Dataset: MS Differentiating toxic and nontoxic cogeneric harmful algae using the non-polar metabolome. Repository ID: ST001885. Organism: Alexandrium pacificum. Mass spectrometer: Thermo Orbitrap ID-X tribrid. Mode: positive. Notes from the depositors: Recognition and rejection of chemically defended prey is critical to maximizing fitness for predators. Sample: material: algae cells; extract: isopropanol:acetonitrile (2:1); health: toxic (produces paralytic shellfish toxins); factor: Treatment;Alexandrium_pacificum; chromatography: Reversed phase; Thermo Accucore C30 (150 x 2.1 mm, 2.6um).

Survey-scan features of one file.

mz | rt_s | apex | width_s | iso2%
735.633 | 421 | 6.8e5 | 3 | -
992.791 | 421 | 6.7e5 | 4 | -
768.651 | 421 | 4.2e5 | 7 | -
788.656 | 421 | 3.7e5 | 12 | -
878.781 | 421 | 1.3e6 | 4 | -
928.739 | 421 | 9.9e5 | 4 | -
957.774 | 422 | 3.3e6 | 5 | -
1020.802 | 422 | 2.7e6 | 7 | -
891.648 | 422 | 2.0e6 | 6 | -
954.776 | 422 | 1.9e6 | 4 | -
917.663 | 422 | 1.9e6 | 4 | 22
848.677 | 422 | 1.7e6 | 4 | -
863.674 | 422 | 1.3e6 | 9 | -
846.661 | 422 | 1.2e6 | 4 | -
941.743 | 422 | 1.1e6 | 4 | -
928.797 | 422 | 9.0e5 | 12 | -
837.738 | 422 | 5.9e5 | 8 | -
1077.758 | 422 | 5.5e5 | 4 | -
862.748 | 422 | 4.0e5 | 9 | -
970.786 | 423 | 3.0e6 | 5 | -
996.802 | 423 | 2.5e6 | 3 | 28
1158.818 | 423 | 1.5e6 | 3 | 38
988.796 | 423 | 1.0e6 | 2 | -
902.781 | 423 | 1.0e6 | 7 | -
889.689 | 423 | 7.8e5 | 7 | -
832.682 | 423 | 7.0e5 | 4 | -
940.721 | 423 | 6.8e5 | 7 | -
980.792 | 423 | 6.7e5 | 3 | -
1018.786 | 423 | 6.7e5 | 3 | -
919.722 | 423 | 6.4e5 | 7 | -
953.800 | 423 | 5.5e5 | 3 | -
916.709 | 423 | 5.0e5 | 6 | -
898.692 | 423 | 3.4e6 | 4 | -
1056.802 | 423 | 1.9e6 | 3 | 46
697.718 | 423 | 1.7e6 | 3 | -
1070.818 | 423 | 1.3e6 | 4 | -
953.764 | 423 | 1.3e6 | 8 | -
711.734 | 423 | 9.9e5 | 3 | -
1004.828 | 423 | 6.7e5 | 6 | -
1417.122 | 423 | 6.7e5 | 4 | 49
979.679 | 423 | 5.4e5 | 3 | -
942.812 | 423 | 5.3e5 | 9 | -
1391.106 | 423 | 4.6e5 | 3 | -
968.828 | 423 | 4.3e5 | 7 | -
990.754 | 424 | 3.3e6 | 4 | 26
882.698 | 424 | 1.7e6 | 4 | -
784.645 | 424 | 1.4e6 | 6 | 16
991.679 | 424 | 1.3e6 | 4 | -
784.703 | 424 | 6.4e5 | 4 | -
814.671 | 424 | 5.1e5 | 6 | -
1347.967 | 424 | 4.9e5 | 4 | -
1607.157 | 424 | 4.9e5 | 2 | -
1224.865 | 424 | 3.2e6 | 4 | 38
742.635 | 424 | 3.2e6 | 4 | 15
989.800 | 424 | 1.3e6 | 4 | -
772.645 | 424 | 1.0e6 | 3 | -
864.688 | 424 | 8.4e5 | 5 | -
978.776 | 424 | 6.8e5 | 7 | -
932.762 | 424 | 5.9e5 | 4 | -
955.816 | 424 | 5.3e5 | 7 | -
789.659 | 424 | 5.1e5 | 7 | -
914.745 | 424 | 4.5e5 | 6 | -
1056.820 | 425 | 3.3e6 | 3 | -
1050.785 | 425 | 2.8e6 | 3 | 23
859.722 | 425 | 2.7e6 | 13 | -
920.771 | 425 | 2.6e6 | 7 | -
841.632 | 425 | 1.9e6 | 3 | -
810.719 | 425 | 1.6e6 | 4 | 17
864.707 | 425 | 1.4e6 | 3 | -
918.718 | 425 | 1.0e6 | 6 | -
1030.806 | 425 | 8.4e5 | 4 | -
1130.808 | 425 | 7.7e5 | 3 | -
889.769 | 425 | 6.9e5 | 3 | -
756.672 | 425 | 6.9e5 | 3 | -
850.683 | 425 | 6.8e5 | 4 | -
888.763 | 425 | 6.6e5 | 7 | -
811.701 | 425 | 5.3e5 | 9 | -
1055.847 | 425 | 4.7e5 | 8 | -
892.739 | 425 | 4.7e5 | 4 | -
966.812 | 425 | 4.5e5 | 6 | -
1232.885 | 425 | 4.1e5 | 7 | -
1068.859 | 425 | 4.0e5 | 5 | -
943.816 | 425 | 4.0e5 | 6 | -
894.719 | 425 | 3.9e5 | 4 | -
716.619 | 425 | 2.0e6 | 3 | -
938.781 | 425 | 9.1e5 | 6 | -
815.675 | 425 | 6.9e5 | 6 | -
989.720 | 425 | 6.6e5 | 2 | -
809.627 | 425 | 4.3e5 | 3 | -
1054.844 | 425 | 4.2e5 | 7 | -
1155.327 | 426 | 1.5e6 | 4 | 88
944.734 | 426 | 4.5e5 | 3 | -
893.663 | 426 | 2.0e6 | 4 | 25
990.797 | 426 | 1.4e6 | 4 | 18
917.743 | 426 | 1.1e6 | 3 | -
860.725 | 426 | 6.7e5 | 8 | -
960.765 | 426 | 6.0e5 | 7 | -
862.713 | 426 | 5.0e5 | 4 | -
760.645 | 427 | 2.1e6 | 4 | 16
696.614 | 427 | 7.9e5 | 3 | -
647.559 | 427 | 6.2e5 | 3 | -
794.666 | 427 | 5.6e5 | 3 | -
932.792 | 427 | 4.9e5 | 5 | -
904.797 | 427 | 4.2e5 | 9 | -
962.839 | 427 | 4.2e5 | 4 | -
830.724 | 427 | 4.1e5 | 3 | -
878.745 | 428 | 3.2e6 | 4 | 18
904.760 | 428 | 2.8e6 | 3 | 10
642.603 | 428 | 2.4e6 | 3 | -
950.723 | 428 | 1.6e6 | 4 | -
936.766 | 428 | 1.2e6 | 6 | -
994.786 | 428 | 1.1e6 | 3 | -
1010.781 | 428 | 8.1e5 | 4 | -
1000.739 | 428 | 8.0e5 | 4 | -
864.677 | 428 | 7.7e5 | 9 | -
1859.409 | 428 | 7.3e5 | 4 | 79
909.716 | 428 | 6.6e5 | 4 | -
956.828 | 428 | 6.1e5 | 6 | -
1080.822 | 428 | 5.8e5 | 10 | -
810.638 | 428 | 5.6e5 | 3 | -
948.823 | 428 | 5.4e5 | 3 | -
607.566 | 428 | 4.8e5 | 3 | -
959.653 | 428 | 4.4e5 | 2 | -
1016.770 | 428 | 3.3e6 | 3 | -
854.745 | 428 | 1.8e6 | 4 | 19
1341.079 | 428 | 8.4e5 | 3 | -
565.603 | 428 | 8.1e5 | 3 | -
908.761 | 428 | 7.6e5 | 3 | -
1909.429 | 428 | 6.7e5 | 3 | -
652.708 | 428 | 6.6e5 | 3 | -
884.704 | 428 | 5.6e5 | 3 | -
666.724 | 428 | 5.5e5 | 3 | -
974.838 | 428 | 5.5e5 | 4 | -
653.711 | 428 | 4.9e5 | 2 | -
1960.447 | 428 | 4.5e5 | 2 | -
948.786 | 429 | 1.6e6 | 3 | -
834.719 | 429 | 1.3e6 | 8 | -
1018.864 | 429 | 1.2e6 | 4 | 26
891.705 | 429 | 9.7e5 | 4 | -
684.614 | 429 | 2.2e6 | 4 | -
748.645 | 429 | 1.4e6 | 4 | -
1519.169 | 429 | 1.0e6 | 4 | 94
977.742 | 429 | 6.8e5 | 4 | -
1006.843 | 429 | 6.5e5 | 3 | -
754.692 | 429 | 5.9e5 | 4 | -
882.755 | 429 | 5.7e5 | 5 | -
1493.153 | 429 | 5.5e5 | 3 | 59
1032.880 | 429 | 5.3e5 | 6 | -
1113.878 | 429 | 5.1e5 | 3 | -
1807.381 | 429 | 4.3e5 | 2 | -
1545.185 | 429 | 4.1e5 | 3 | 86
865.632 | 430 | 3.0e6 | 4 | -
936.765 | 430 | 2.6e6 | 3 | -
824.677 | 430 | 1.6e6 | 8 | 14
1070.836 | 430 | 1.6e6 | 4 | -
865.702 | 430 | 1.2e6 | 3 | -
901.711 | 430 | 1.0e6 | 13 | -
173.448 | 430 | 8.4e5 | 9 | -
1832.385 | 430 | 4.9e5 | 2 | -
848.677 | 430 | 2.8e6 | 4 | 20
786.661 | 430 | 2.7e6 | 4 | -
798.661 | 430 | 2.3e6 | 5 | 21
891.727 | 430 | 7.3e5 | 2 | -
986.781 | 430 | 5.8e5 | 4 | -
982.750 | 430 | 5.7e5 | 4 | -
1601.998 | 430 | 5.5e5 | 3 | 61
1730.338 | 430 | 5.2e5 | 2 | -
980.792 | 430 | 4.8e5 | 6 | -
1022.802 | 430 | 4.6e5 | 2 | -
718.635 | 431 | 2.7e6 | 3 | -
863.753 | 431 | 1.2e6 | 4 | -
943.758 | 431 | 1.1e6 | 3 | -
920.734 | 431 | 7.5e5 | 2 | -
959.731 | 431 | 7.3e5 | 7 | 28
933.716 | 431 | 6.7e5 | 6 | -
782.666 | 431 | 4.6e5 | 3 | -
1456.106 | 431 | 3.9e5 | 3 | -
750.640 | 431 | 3.8e5 | 4 | -
838.749 | 431 | 2.6e6 | 2 | 15
861.589 | 431 | 2.6e6 | 4 | 21
746.609 | 431 | 1.8e6 | 4 | -
888.765 | 431 | 1.6e6 | 4 | 23
1393.121 | 431 | 1.0e6 | 4 | -
942.755 | 431 | 8.7e5 | 4 | -
867.706 | 431 | 8.5e5 | 4 | -
976.760 | 431 | 4.6e5 | 3 | -
843.705 | 432 | 8.1e5 | 3 | -
1020.801 | 432 | 4.9e5 | 2 | -
1419.137 | 433 | 3.4e6 | 4 | 42
992.770 | 433 | 2.3e6 | 3 | -
1229.345 | 433 | 1.9e6 | 3 | 79
998.817 | 433 | 1.3e6 | 3 | -
864.765 | 433 | 7.7e5 | 4 | -
764.656 | 433 | 5.0e5 | 9 | -
1961.459 | 433 | 4.4e5 | 3 | 83
981.795 | 433 | 4.1e5 | 5 | -
1042.786 | 433 | 2.5e6 | 3 | 25
906.776 | 433 | 7.8e5 | 7 | -
1002.755 | 433 | 5.9e5 | 3 | -
1071.821 | 433 | 4.3e5 | 3 | -
922.771 | 434 | 2.7e6 | 4 | 20
926.723 | 434 | 2.1e6 | 4 | 26
992.849 | 434 | 2.1e6 | 4 | 15
1445.153 | 434 | 1.9e6 | 4 | 52
1006.865 | 434 | 1.1e6 | 4 | -
917.721 | 434 | 9.0e5 | 5 | 23
1035.684 | 434 | 4.7e5 | 4 | -
988.797 | 434 | 4.7e5 | 4 | -
361.222 | 434 | 4.3e5 | 14 | -
1013.800 | 434 | 4.1e5 | 7 | -
912.765 | 434 | 2.4e6 | 18 | 15
865.689 | 434 | 1.7e6 | 6 | -
790.671 | 434 | 5.3e5 | 4 | -
1860.416 | 434 | 4.4e5 | 2 | -
1835.412 | 434 | 3.9e5 | 7 | -
800.716 | 435 | 3.1e6 | 4 | 14
843.647 | 435 | 3.0e6 | 4 | 17
866.723 | 435 | 1.8e6 | 3 | 24
880.761 | 435 | 7.2e5 | 7 | -
721.578 | 435 | 6.0e5 | 4 | -
894.755 | 435 | 5.4e5 | 4 | -
1885.427 | 435 | 4.8e5 | 3 | -
816.687 | 435 | 4.3e5 | 6 | -
1709.363 | 435 | 6.7e5 | 2 | 47
338.342 | 435 | 5.9e5 | 2 | -
896.734 | 435 | 5.3e5 | 3 | -
944.739 | 435 | 4.6e5 | 9 | -
916.739 | 436 | 2.8e6 | 3 | 29
867.647 | 436 | 2.6e6 | 4 | 25
900.708 | 436 | 1.5e6 | 14 | -
841.689 | 436 | 1.1e6 | 4 | -
1759.382 | 436 | 8.4e5 | 2 | 86
1733.365 | 436 | 7.8e5 | 3 | 75
744.651 | 436 | 6.1e5 | 4 | -
1764.336 | 436 | 4.2e5 | 4 | -
1739.325 | 436 | 4.1e5 | 3 | -
1534.153 | 436 | 2.6e6 | 3 | 52
774.661 | 436 | 1.5e6 | 6 | -
920.828 | 436 | 1.4e6 | 4 | -
930.812 | 436 | 1.1e6 | 8 | -
1407.138 | 436 | 7.3e5 | 3 | -
909.637 | 436 | 6.0e5 | 3 | -
947.753 | 436 | 5.3e5 | 2 | -
946.750 | 436 | 5.3e5 | 4 | -
891.784 | 436 | 5.2e5 | 6 | -
847.758 | 436 | 4.6e5 | 2 | -
961.651 | 436 | 4.5e5 | 3 | -
938.781 | 437 | 3.4e6 | 7 | -
906.812 | 437 | 2.5e6 | 3 | 21
856.739 | 437 | 1.6e6 | 4 | -
956.828 | 437 | 1.1e6 | 4 | -
832.739 | 437 | 1.0e6 | 4 | -
864.766 | 437 | 9.4e5 | 7 | -
932.828 | 437 | 8.6e5 | 3 | -
730.614 | 437 | 7.7e5 | 3 | -
944.828 | 437 | 6.5e5 | 3 | -
817.690 | 437 | 5.7e5 | 6 | -
970.843 | 437 | 4.3e5 | 7 | -
820.703 | 437 | 4.3e5 | 3 | -
782.702 | 437 | 3.9e5 | 4 | -
913.711 | 437 | 1.5e6 | 3 | -
698.630 | 437 | 8.5e5 | 4 | -
870.755 | 437 | 8.4e5 | 4 | -
791.616 | 437 | 4.9e5 | 3 | -
1147.946 | 437 | 4.2e5 | 4 | -
950.839 | 437 | 3.9e5 | 3 | -
945.694 | 438 | 2.8e6 | 4 | 31
1096.852 | 438 | 2.1e6 | 4 | -
968.770 | 438 | 1.7e6 | 4 | -
1018.786 | 438 | 1.7e6 | 3 | 53
1433.153 | 438 | 1.1e6 | 4 | 53
882.755 | 438 | 1.1e6 | 4 | -
891.705 | 438 | 9.5e5 | 4 | -
943.736 | 438 | 8.4e5 | 5 | -
890.781 | 438 | 7.2e5 | 7 | -
1084.852 | 438 | 6.0e5 | 4 | -
846.755 | 438 | 5.5e5 | 4 | -
1863.439 | 438 | 4.8e5 | 3 | -
1913.460 | 438 | 4.7e5 | 3 | 65
914.781 | 438 | 4.1e5 | 2 | -
978.755 | 438 | 3.8e5 | 3 | -
1024.833 | 439 | 3.0e6 | 5 | 26
737.608 | 439 | 2.7e6 | 3 | -
754.635 | 439 | 2.7e6 | 3 | -
1086.818 | 439 | 1.3e6 | 3 | 36
812.734 | 439 | 1.0e6 | 4 | -
974.817 | 439 | 8.8e5 | 4 | -
1110.849 | 439 | 8.6e5 | 3 | 65
369.352 | 439 | 7.0e5 | 6 | -
980.828 | 439 | 6.1e5 | 3 | -
810.698 | 439 | 6.0e5 | 3 | -
1006.844 | 439 | 5.7e5 | 6 | -
1243.988 | 439 | 5.5e5 | 4 | -
816.687 | 439 | 5.5e5 | 4 | -
817.632 | 439 | 5.0e5 | 4 | -
962.781 | 439 | 4.9e5 | 7 | -
613.483 | 439 | 4.7e5 | 4 | -
1011.684 | 439 | 4.7e5 | 3 | -
782.666 | 439 | 4.6e5 | 4 | -
1045.726 | 439 | 1.0e6 | 3 | 35
952.739 | 439 | 9.8e5 | 4 | -
784.703 | 439 | 7.8e5 | 4 | -
1124.864 | 439 | 7.6e5 | 4 | -
889.769 | 439 | 6.1e5 | 12 | -
919.738 | 439 | 6.1e5 | 4 | -
1238.881 | 439 | 6.0e5 | 3 | -
865.769 | 439 | 6.0e5 | 10 | -
869.722 | 439 | 4.7e5 | 13 | -
1377.148 | 439 | 4.7e5 | 3 | -
1069.805 | 439 | 4.1e5 | 3 | -
1087.852 | 439 | 3.9e5 | 4 | -
1022.729 | 439 | 3.7e5 | 4 | -
1303.365 | 440 | 1.3e6 | 4 | 100
1402.968 | 440 | 8.6e5 | 4 | 50
1012.797 | 440 | 4.4e5 | 6 | -
720.650 | 440 | 9.7e5 | 3 | -
1838.433 | 440 | 4.4e5 | 3 | -
784.718 | 441 | 1.2e6 | 4 | -
843.705 | 441 | 1.1e6 | 5 | -
871.823 | 441 | 1.1e6 | 3 | -
1811.413 | 441 | 4.9e5 | 3 | 90
1327.064 | 441 | 4.7e5 | 3 | -
1318.381 | 441 | 4.5e5 | 4 | 54
1308.361 | 441 | 3.9e5 | 4 | -
876.708 | 441 | 3.2e6 | 4 | 15
838.750 | 441 | 2.4e6 | 4 | 15
942.755 | 441 | 1.9e6 | 4 | -
800.677 | 441 | 1.7e6 | 6 | 15
893.743 | 441 | 1.4e6 | 4 | -
892.740 | 441 | 1.2e6 | 3 | -
885.839 | 441 | 8.5e5 | 4 | -
1761.396 | 441 | 7.0e5 | 3 | -
827.696 | 441 | 6.8e5 | 2 | -
922.843 | 441 | 6.0e5 | 3 | -
1505.153 | 441 | 6.0e5 | 3 | -
810.719 | 441 | 5.0e5 | 6 | -
842.704 | 441 | 4.9e5 | 10 | -
1766.353 | 441 | 4.3e5 | 4 | -
935.653 | 441 | 4.2e5 | 4 | -
1817.372 | 441 | 4.1e5 | 3 | -
906.755 | 441 | 3.9e5 | 3 | -
943.758 | 442 | 1.8e6 | 4 | -
972.765 | 442 | 1.0e6 | 3 | -
919.757 | 442 | 8.0e5 | 3 | -
970.786 | 442 | 7.2e5 | 4 | -
1098.866 | 442 | 4.8e5 | 6 | -
775.622 | 442 | 6.5e5 | 4 | -
724.645 | 442 | 6.2e5 | 7 | -
872.771 | 443 | 3.4e6 | 4 | 18
1066.786 | 443 | 1.5e6 | 3 | -
908.792 | 443 | 8.3e5 | 4 | -
458.420 | 443 | 6.2e5 | 12 | -
793.632 | 444 | 3.1e6 | 3 | 14
816.708 | 444 | 1.8e6 | 3 | 20
882.776 | 444 | 1.1e6 | 4 | -
906.776 | 444 | 7.8e5 | 4 | -
1561.216 | 444 | 5.7e5 | 3 | -
978.755 | 444 | 2.0e6 | 3 | 26
971.710 | 444 | 1.4e6 | 3 | -
1037.836 | 444 | 1.2e6 | 8 | -
1379.106 | 444 | 4.8e5 | 4 | -
1042.786 | 445 | 3.4e6 | 4 | 32
845.663 | 445 | 3.2e6 | 4 | 15
994.777 | 445 | 1.6e6 | 3 | -
1405.122 | 445 | 1.1e6 | 4 | 76
1050.849 | 445 | 9.7e5 | 8 | -
846.718 | 445 | 6.9e5 | 4 | -
1063.852 | 445 | 4.2e5 | 3 | -
1052.855 | 445 | 3.9e5 | 7 | -
888.766 | 445 | 1.1e6 | 10 | -
1713.397 | 445 | 1.1e6 | 3 | 75
932.771 | 445 | 7.8e5 | 4 | -
1718.352 | 445 | 5.5e5 | 2 | -
916.797 | 445 | 3.8e5 | 6 | -
1768.368 | 446 | 8.9e5 | 3 | 92
911.653 | 446 | 6.7e5 | 6 | -
868.720 | 446 | 6.7e5 | 9 | -
776.677 | 446 | 2.4e6 | 4 | -
1763.412 | 446 | 2.0e6 | 3 | 80
929.742 | 446 | 1.8e6 | 2 | -
946.786 | 446 | 1.6e6 | 4 | -
896.770 | 446 | 1.4e6 | 5 | -
1377.383 | 446 | 1.2e6 | 3 | 105
796.739 | 446 | 9.8e5 | 4 | -
1737.397 | 446 | 9.0e5 | 4 | 84
810.734 | 446 | 8.9e5 | 4 | -
1431.138 | 446 | 8.6e5 | 4 | 62
1051.852 | 446 | 8.1e5 | 8 | -
897.838 | 446 | 6.9e5 | 3 | -
1838.431 | 446 | 6.2e5 | 4 | -
1743.356 | 446 | 6.1e5 | 4 | -
1216.387 | 446 | 6.0e5 | 3 | 86
996.802 | 446 | 5.6e5 | 4 | -
1818.384 | 446 | 5.6e5 | 4 | -
911.855 | 446 | 5.1e5 | 3 | -
1792.368 | 446 | 5.0e5 | 2 | 97
717.601 | 446 | 4.0e5 | 4 | -
1421.452 | 446 | 3.7e5 | 3 | -
999.821 | 447 | 3.2e6 | 4 | -
1813.428 | 447 | 1.8e6 | 3 | 86
